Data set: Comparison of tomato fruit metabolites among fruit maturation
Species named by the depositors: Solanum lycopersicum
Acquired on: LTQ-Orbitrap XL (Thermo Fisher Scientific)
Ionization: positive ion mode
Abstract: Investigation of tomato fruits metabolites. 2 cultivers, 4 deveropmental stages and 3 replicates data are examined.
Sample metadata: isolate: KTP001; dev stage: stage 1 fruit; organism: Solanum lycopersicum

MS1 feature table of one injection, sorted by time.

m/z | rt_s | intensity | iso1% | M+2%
652.405 | 1381 | 4.0e6 | 38 | 8
102.091 | 1381 | 1.3e6 | - | -
295.102 | 1381 | 1.3e6 | 12 | 2
1108.554 | 1381 | 9.7e5 | 56 | 19
563.294 | 1381 | 8.0e5 | 63 | -
490.353 | 1381 | 6.8e5 | 37 | -
325.113 | 1381 | 6.2e5 | 12 | -
457.155 | 1381 | 4.6e5 | 18 | -
679.297 | 1384 | 5.7e5 | 37 | 8
102.091 | 1391 | 1.5e6 | - | -
171.149 | 1391 | 4.1e5 | - | -
466.265 | 1396 | 7.1e5 | 21 | -
102.091 | 1398 | 1.2e6 | - | -
578.405 | 1398 | 3.2e5 | 35 | 6
102.091 | 1406 | 1.3e6 | - | -
636.411 | 1417 | 1.5e6 | 35 | 6
295.102 | 1417 | 5.5e5 | 9 | -
555.296 | 1417 | 5.1e5 | 57 | -
474.358 | 1417 | 3.4e5 | 36 | -
457.155 | 1417 | 2.5e5 | 15 | -
102.091 | 1421 | 1.5e6 | - | -
130.050 | 1430 | 4.2e5 | - | -
102.091 | 1432 | 1.4e6 | - | -
102.091 | 1458 | 1.3e6 | - | -
102.091 | 1470 | 1.4e6 | - | -
102.091 | 1481 | 1.4e6 | - | -
1090.543 | 1489 | 2.6e5 | 59 | 19
634.395 | 1490 | 7.8e5 | 35 | 8
295.102 | 1490 | 3.3e5 | - | -
102.091 | 1502 | 1.3e6 | - | -
576.389 | 1512 | 4.2e6 | 35 | 6
1032.537 | 1512 | 3.3e6 | 53 | 17
414.337 | 1512 | 6.5e5 | 30 | 3
539.301 | 1512 | 3.2e5 | 66 | -
102.091 | 1513 | 1.4e6 | - | -
525.286 | 1513 | 1.1e6 | 58 | -
163.060 | 1527 | 1.5e6 | 6 | -
121.396 | 1527 | 4.8e5 | - | -
127.039 | 1527 | 3.9e5 | 8 | -
259.081 | 1528 | 8.6e5 | 14 | -
241.071 | 1528 | 5.8e5 | 13 | -
318.709 | 1528 | 3.3e5 | 20 | -
619.208 | 1528 | 3.2e5 | 25 | -
636.410 | 1529 | 3.3e7 | 39 | 8
295.102 | 1529 | 1.2e7 | 11 | 2
1092.558 | 1529 | 1.1e7 | 60 | 18
555.296 | 1529 | 8.5e6 | 56 | -
474.358 | 1529 | 6.1e6 | 31 | 4
325.113 | 1529 | 5.6e6 | 13 | 2
457.155 | 1529 | 4.8e6 | 20 | 2
145.050 | 1529 | 7.4e5 | 9 | -
465.756 | 1529 | 7.2e5 | 50 | -
569.312 | 1529 | 7.2e5 | 53 | -
487.166 | 1529 | 6.5e5 | 16 | -
798.464 | 1529 | 6.5e5 | 46 | 9
399.735 | 1529 | 5.8e5 | 44 | -
115.039 | 1529 | 5.7e5 | - | -
930.506 | 1529 | 5.7e5 | 56 | 14
121.507 | 1529 | 4.4e5 | - | -
384.730 | 1529 | 3.6e5 | 45 | -
557.774 | 1529 | 3.2e5 | 70 | -
1093.061 | 1529 | 2.7e5 | - | -
480.762 | 1529 | 2.7e5 | 59 | -
546.783 | 1530 | 3.6e5 | 54 | -
541.299 | 1533 | 4.3e5 | 55 | -
1064.564 | 1535 | 6.0e5 | 50 | 18
102.091 | 1537 | 1.4e6 | - | -
130.050 | 1539 | 3.8e5 | - | -
114.951 | 1552 | 8.1e5 | - | -
115.039 | 1553 | 6.4e5 | - | -
1034.516 | 1554 | 2.7e5 | 29 | -
578.405 | 1557 | 6.1e7 | 36 | 7
295.102 | 1557 | 2.1e7 | 13 | 1
416.352 | 1557 | 1.1e7 | 27 | 3
457.155 | 1557 | 8.8e6 | 20 | 3
163.060 | 1557 | 2.8e6 | 6 | 1
259.081 | 1557 | 1.5e6 | 11 | -
540.309 | 1557 | 1.4e6 | 50 | -
740.458 | 1557 | 1.3e6 | 41 | 12
241.071 | 1557 | 1.2e6 | 10 | -
370.733 | 1557 | 1.0e6 | 38 | -
451.759 | 1557 | 5.4e5 | 53 | -
710.448 | 1557 | 3.4e5 | 52 | -
289.092 | 1557 | 3.2e5 | - | -
526.293 | 1558 | 1.5e7 | 60 | -
325.113 | 1558 | 9.6e6 | 14 | 2
145.050 | 1558 | 1.2e6 | 7 | -
872.500 | 1558 | 1.2e6 | 50 | 16
115.039 | 1558 | 8.1e5 | 5 | -
127.039 | 1558 | 6.1e5 | 9 | -
355.727 | 1558 | 5.7e5 | 50 | -
619.208 | 1558 | 5.5e5 | 26 | -
289.706 | 1558 | 4.4e5 | 40 | -
1034.553 | 1559 | 2.7e7 | 55 | 18
114.951 | 1559 | 1.9e6 | - | -
436.754 | 1559 | 1.3e6 | 55 | -
115.062 | 1559 | 9.9e5 | - | -
517.780 | 1559 | 8.9e5 | 48 | -
487.166 | 1559 | 8.9e5 | 22 | -
528.771 | 1559 | 6.4e5 | 56 | -
1035.055 | 1559 | 5.0e5 | 30 | -
810.415 | 1559 | 3.8e5 | 87 | -
358.171 | 1559 | 3.3e5 | 68 | -
578.382 | 1559 | 3.1e5 | - | -
539.301 | 1561 | 3.5e5 | - | -
903.497 | 1565 | 2.5e5 | 39 | 15
1065.547 | 1566 | 4.6e6 | 54 | 16
741.442 | 1566 | 1.5e6 | 42 | 10
1100.585 | 1566 | 1.0e6 | 60 | 22
579.390 | 1566 | 7.2e5 | 35 | 7
118.395 | 1566 | 2.8e5 | - | -
636.411 | 1567 | 5.1e5 | 40 | 9
102.091 | 1569 | 1.4e6 | - | -
102.091 | 1578 | 1.4e6 | - | -
102.091 | 1582 | 1.4e6 | - | -
102.091 | 1588 | 1.4e6 | - | -
102.091 | 1607 | 1.3e6 | - | -
102.091 | 1612 | 1.4e6 | - | -
102.091 | 1620 | 1.4e6 | - | -
171.149 | 1626 | 4.0e5 | 11 | -
102.091 | 1632 | 1.4e6 | - | -
171.149 | 1639 | 3.9e5 | - | -
102.091 | 1649 | 1.4e6 | - | -
273.076 | 1654 | 4.3e5 | 14 | -
102.091 | 1662 | 1.5e6 | - | -
158.003 | 1665 | 3.4e5 | - | -
102.091 | 1675 | 1.3e6 | - | -
102.091 | 1679 | 1.4e6 | - | -
102.091 | 1714 | 1.4e6 | - | -
102.091 | 1718 | 1.4e6 | - | -
158.003 | 1724 | 3.3e5 | - | -
102.091 | 1726 | 1.5e6 | - | -
130.050 | 1726 | 3.7e5 | - | -
195.088 | 1726 | 3.1e5 | - | -
102.091 | 1734 | 1.2e6 | - | -
102.091 | 1739 | 1.5e6 | - | -
130.050 | 1751 | 3.4e5 | - | -
102.091 | 1756 | 1.4e6 | - | -
102.091 | 1770 | 1.4e6 | - | -
244.191 | 1777 | 3.7e5 | 11 | -
226.180 | 1777 | 3.1e5 | 12 | -
102.091 | 1791 | 1.5e6 | - | -
158.003 | 1791 | 3.2e5 | 5 | -
102.091 | 1806 | 1.5e6 | - | -
249.206 | 1811 | 1.3e6 | 14 | 1
102.091 | 1817 | 1.3e6 | - | -
102.091 | 1838 | 1.4e6 | - | -
102.091 | 1841 | 1.4e6 | - | -
102.091 | 1849 | 1.3e6 | - | -
130.050 | 1867 | 3.6e5 | - | -
236.184 | 1875 | 6.0e5 | - | -
102.091 | 1884 | 1.5e6 | - | -
810.415 | 1888 | 3.3e5 | 94 | -
158.003 | 1888 | 3.2e5 | - | -
102.091 | 1892 | 1.5e6 | - | -
102.091 | 1922 | 1.3e6 | - | -
102.091 | 1935 | 1.5e6 | - | -
171.149 | 1935 | 4.0e5 | 11 | -
158.003 | 1935 | 3.1e5 | - | -
102.091 | 1978 | 1.3e6 | - | -
228.196 | 1978 | 1.1e6 | - | -
171.149 | 1980 | 3.5e5 | - | -
102.091 | 1986 | 1.3e6 | - | -
102.091 | 1993 | 1.4e6 | - | -
236.184 | 1993 | 6.9e5 | - | -
130.050 | 1993 | 3.2e5 | - | -
102.091 | 2012 | 1.4e6 | - | -
102.091 | 2031 | 1.3e6 | - | -
102.091 | 2061 | 1.4e6 | - | -
253.086 | 2070 | 3.0e6 | 16 | 1
102.091 | 2078 | 1.4e6 | - | -
102.091 | 2093 | 1.4e6 | - | -
171.149 | 2110 | 3.6e5 | - | -
102.091 | 2122 | 1.4e6 | - | -
102.091 | 2130 | 1.2e6 | - | -
432.238 | 2137 | 1.7e6 | 25 | 3
387.180 | 2137 | 1.6e6 | 25 | 2
404.207 | 2137 | 7.0e5 | 23 | 2
130.050 | 2176 | 3.6e5 | - | -
102.091 | 2178 | 1.5e6 | - | -
102.091 | 2184 | 1.3e6 | - | -
102.091 | 2195 | 1.3e6 | - | -
102.091 | 2210 | 1.4e6 | - | -
130.050 | 2221 | 3.6e5 | - | -
102.091 | 2223 | 1.4e6 | - | -
171.149 | 2223 | 3.4e5 | - | -
102.091 | 2227 | 1.3e6 | - | -
158.003 | 2233 | 3.0e5 | - | -
102.091 | 2246 | 1.3e6 | - | -
102.091 | 2252 | 1.4e6 | - | -
102.091 | 2269 | 1.3e6 | - | -
102.091 | 2301 | 1.3e6 | - | -
102.091 | 2312 | 1.2e6 | - | -
316.285 | 2312 | 8.3e5 | 19 | -
102.091 | 2325 | 1.4e6 | - | -
130.050 | 2333 | 3.7e5 | - | -
102.091 | 2335 | 1.4e6 | - | -
102.091 | 2356 | 1.4e6 | - | -
102.091 | 2361 | 1.4e6 | - | -
102.091 | 2363 | 1.2e6 | - | -
102.091 | 2369 | 1.4e6 | - | -
130.050 | 2395 | 3.6e5 | - | -
102.091 | 2399 | 1.3e6 | - | -
102.091 | 2411 | 1.4e6 | - | -
171.149 | 2411 | 3.2e5 | - | -
318.300 | 2422 | 1.1e6 | 20 | -
102.091 | 2427 | 1.3e6 | - | -
158.003 | 2433 | 3.3e5 | - | -
102.091 | 2442 | 1.3e6 | - | -
288.253 | 2442 | 7.7e5 | 17 | -
102.091 | 2461 | 1.4e6 | - | -
102.091 | 2482 | 1.4e6 | - | -
102.091 | 2487 | 1.4e6 | - | -
102.091 | 2518 | 1.1e6 | - | -
102.091 | 2539 | 1.4e6 | - | -
130.050 | 2541 | 3.9e5 | - | -
102.091 | 2554 | 1.5e6 | - | -
102.091 | 2588 | 1.4e6 | - | -
130.050 | 2588 | 4.0e5 | - | -
102.091 | 2594 | 1.3e6 | - | -
102.091 | 2598 | 1.1e6 | - | -
102.091 | 2603 | 1.3e6 | - | -
130.050 | 2619 | 3.7e5 | - | -
102.091 | 2622 | 1.5e6 | - | -
158.003 | 2624 | 3.0e5 | - | -
102.091 | 2626 | 1.2e6 | - | -
102.091 | 2668 | 1.3e6 | - | -
102.091 | 2690 | 1.4e6 | - | -
158.003 | 2700 | 2.7e5 | - | -
102.091 | 2707 | 1.2e6 | - | -
102.091 | 2711 | 1.3e6 | - | -
102.091 | 2719 | 1.3e6 | - | -
102.091 | 2723 | 1.3e6 | - | -
102.091 | 2742 | 1.4e6 | - | -
130.050 | 2742 | 4.0e5 | - | -
102.091 | 2747 | 1.3e6 | - | -
102.091 | 2757 | 1.3e6 | - | -
280.263 | 2757 | 3.1e5 | 18 | -
102.091 | 2782 | 1.3e6 | - | -
433.258 | 2782 | 2.7e5 | 27 | -
130.050 | 2791 | 3.4e5 | - | -
102.091 | 2803 | 1.4e6 | - | -
102.091 | 2816 | 1.4e6 | - | -
130.050 | 2816 | 4.1e5 | - | -
158.003 | 2816 | 2.6e5 | - | -
296.258 | 2831 | 2.9e5 | 19 | -
102.091 | 2841 | 1.2e6 | - | -
102.091 | 2862 | 1.3e6 | - | -
316.285 | 2867 | 6.7e5 | 21 | -
130.050 | 2867 | 4.0e5 | - | -
102.091 | 2875 | 1.3e6 | - | -
296.258 | 2877 | 4.3e5 | 21 | -
102.091 | 2900 | 1.3e6 | - | -
102.091 | 2911 | 1.2e6 | - | -
102.091 | 2917 | 1.3e6 | - | -
102.091 | 2928 | 1.4e6 | - | -
236.184 | 2928 | 7.5e5 | - | -
158.003 | 2928 | 2.6e5 | - | -
102.091 | 2934 | 1.3e6 | - | -
102.091 | 2943 | 1.3e6 | - | -
102.091 | 2947 | 1.3e6 | - | -
158.003 | 2951 | 2.5e5 | - | -
102.091 | 2959 | 1.3e6 | - | -
102.091 | 2976 | 1.3e6 | - | -
102.091 | 2985 | 1.3e6 | - | -
130.050 | 2991 | 3.9e5 | - | -
102.091 | 2995 | 1.3e6 | - | -
102.091 | 2999 | 1.3e6 | - | -
102.091 | 3023 | 1.2e6 | - | -
102.091 | 3050 | 1.3e6 | - | -
102.091 | 3083 | 1.3e6 | - | -
130.050 | 3092 | 3.5e5 | - | -
102.091 | 3107 | 1.3e6 | - | -
102.091 | 3117 | 1.3e6 | - | -
228.232 | 3126 | 8.1e5 | 15 | -
102.091 | 3131 | 1.2e6 | - | -
102.091 | 3135 | 1.3e6 | - | -
102.091 | 3146 | 1.4e6 | - | -
130.050 | 3146 | 3.8e5 | - | -
644.494 | 3169 | 2.7e5 | 34 | -
102.091 | 3171 | 1.2e6 | - | -
600.468 | 3177 | 3.0e5 | 37 | 7
468.389 | 3181 | 3.2e5 | 22 | 4
512.416 | 3181 | 3.2e5 | 31 | -
556.442 | 3181 | 3.2e5 | 30 | -
102.091 | 3189 | 1.2e6 | - | -
102.091 | 3210 | 1.3e6 | - | -
102.091 | 3214 | 1.2e6 | - | -
102.091 | 3231 | 1.2e6 | - | -
102.091 | 3242 | 1.3e6 | - | -
130.050 | 3242 | 3.6e5 | - | -
102.091 | 3248 | 1.2e6 | - | -
254.248 | 3251 | 1.2e6 | 19 | 2
102.091 | 3268 | 1.4e6 | - | -
344.316 | 3290 | 3.2e5 | 20 | -
102.091 | 3306 | 1.1e6 | - | -
102.091 | 3311 | 1.2e6 | - | -
102.091 | 3329 | 1.1e6 | - | -
236.184 | 3329 | 7.6e5 | - | -
102.091 | 3336 | 1.2e6 | - | -
746.562 | 3364 | 3.5e5 | 36 | 10
702.536 | 3365 | 5.7e5 | 41 | 8
102.091 | 3369 | 1.1e6 | - | -
658.510 | 3372 | 8.0e5 | 34 | -
615.487 | 3372 | 3.0e5 | - | -
614.484 | 3377 | 9.5e5 | - | -
102.091 | 3379 | 1.2e6 | - | -
570.457 | 3379 | 8.9e5 | 33 | 5
102.091 | 3389 | 1.1e6 | - | -
526.431 | 3391 | 1.0e6 | 27 | 4
482.405 | 3397 | 1.1e6 | 24 | -
438.379 | 3397 | 7.2e5 | 25 | -
280.263 | 3399 | 5.4e5 | 19 | -
377.326 | 3404 | 4.2e5 | 20 | -
394.353 | 3408 | 2.7e5 | - | -
102.091 | 3416 | 1.3e6 | - | -
102.091 | 3424 | 1.2e6 | - | -
102.091 | 3431 | 1.1e6 | - | -
336.326 | 3441 | 3.3e5 | 23 | -
102.091 | 3448 | 1.1e6 | - | -
102.091 | 3462 | 1.1e6 | - | -
102.091 | 3472 | 1.3e6 | - | -
235.180 | 3473 | 5.0e6 | - | -
102.091 | 3481 | 1.3e6 | - | -
102.091 | 3485 | 1.3e6 | - | -
102.091 | 3495 | 1.0e6 | - | -
102.091 | 3510 | 1.2e6 | - | -
130.050 | 3510 | 3.3e5 | - | -
102.091 | 3531 | 1.1e6 | - | -
102.091 | 3552 | 1.1e6 | - | -
628.499 | 3552 | 6.7e5 | - | -
584.473 | 3559 | 7.3e5 | - | -
716.552 | 3561 | 4.3e5 | 38 | -
102.091 | 3566 | 1.2e6 | - | -
672.526 | 3571 | 5.8e5 | 36 | -
256.263 | 3573 | 1.1e6 | 17 | 2
352.321 | 3573 | 3.4e5 | 25 | -
102.091 | 3585 | 1.1e6 | - | -
540.447 | 3596 | 7.9e5 | 29 | -
130.050 | 3596 | 3.2e5 | - | -
408.368 | 3597 | 2.7e5 | - | -
102.091 | 3603 | 1.1e6 | - | -
496.421 | 3605 | 7.2e5 | - | -
102.091 | 3608 | 1.1e6 | - | -
452.394 | 3618 | 6.2e5 | - | -
130.050 | 3625 | 2.9e5 | - | -
391.342 | 3633 | 3.2e5 | - | -
102.091 | 3637 | 1.2e6 | - | -
236.184 | 3637 | 7.5e5 | - | -
102.091 | 3654 | 1.1e6 | - | -
247.242 | 3669 | 2.8e5 | 16 | -
282.279 | 3671 | 8.1e6 | 19 | 2
265.253 | 3671 | 3.6e5 | 24 | -
102.091 | 3675 | 1.1e6 | - | -
102.091 | 3711 | 1.2e6 | - | -
282.279 | 3732 | 7.7e5 | 24 | -
102.091 | 3758 | 1.1e6 | - | -
102.091 | 3779 | 1.2e6 | - | -
130.050 | 3781 | 3.1e5 | - | -
102.091 | 3793 | 1.1e6 | - | -
102.091 | 3799 | 1.2e6 | - | -
102.091 | 3802 | 1.1e6 | - | -
102.091 | 3832 | 1.1e6 | - | -
130.050 | 3832 | 2.8e5 | - | -
102.091 | 3835 | 1.1e6 | - | -
102.091 | 3861 | 9.9e5 | - | -
102.091 | 3864 | 1.1e6 | - | -
102.091 | 3874 | 1.0e6 | - | -
102.091 | 3895 | 9.8e5 | - | -
102.091 | 3917 | 1.1e6 | - | -
102.091 | 3923 | 1.1e6 | - | -
102.091 | 3940 | 9.7e5 | - | -
102.091 | 3973 | 9.1e5 | - | -
102.091 | 3981 | 1.1e6 | - | -
102.091 | 4006 | 1.1e6 | - | -
284.295 | 4006 | 3.7e5 | 17 | -
102.091 | 4011 | 1.1e6 | - | -
102.091 | 4023 | 7.6e5 | - | -
102.091 | 4050 | 1.1e6 | - | -
102.091 | 4068 | 9.7e5 | - | -
102.091 | 4081 | 9.7e5 | - | -
130.050 | 4085 | 2.6e5 | - | -
102.091 | 4108 | 9.8e5 | - | -
102.091 | 4118 | 8.5e5 | - | -
102.091 | 4122 | 9.9e5 | - | -
102.091 | 4147 | 9.6e5 | - | -
102.091 | 4157 | 8.7e5 | - | -
102.091 | 4161 | 8.9e5 | - | -
102.091 | 4186 | 1.0e6 | - | -
102.091 | 4241 | 9.8e5 | - | -
102.091 | 4284 | 9.9e5 | - | -
102.091 | 4288 | 8.8e5 | - | -
102.091 | 4311 | 9.4e5 | - | -
102.091 | 4340 | 9.0e5 | - | -
102.091 | 4350 | 9.6e5 | - | -
102.091 | 4393 | 8.3e5 | - | -
102.091 | 4399 | 8.6e5 | - | -
102.091 | 4403 | 8.4e5 | - | -
391.284 | 4405 | 3.2e5 | 25 | 3
102.091 | 4414 | 8.9e5 | - | -
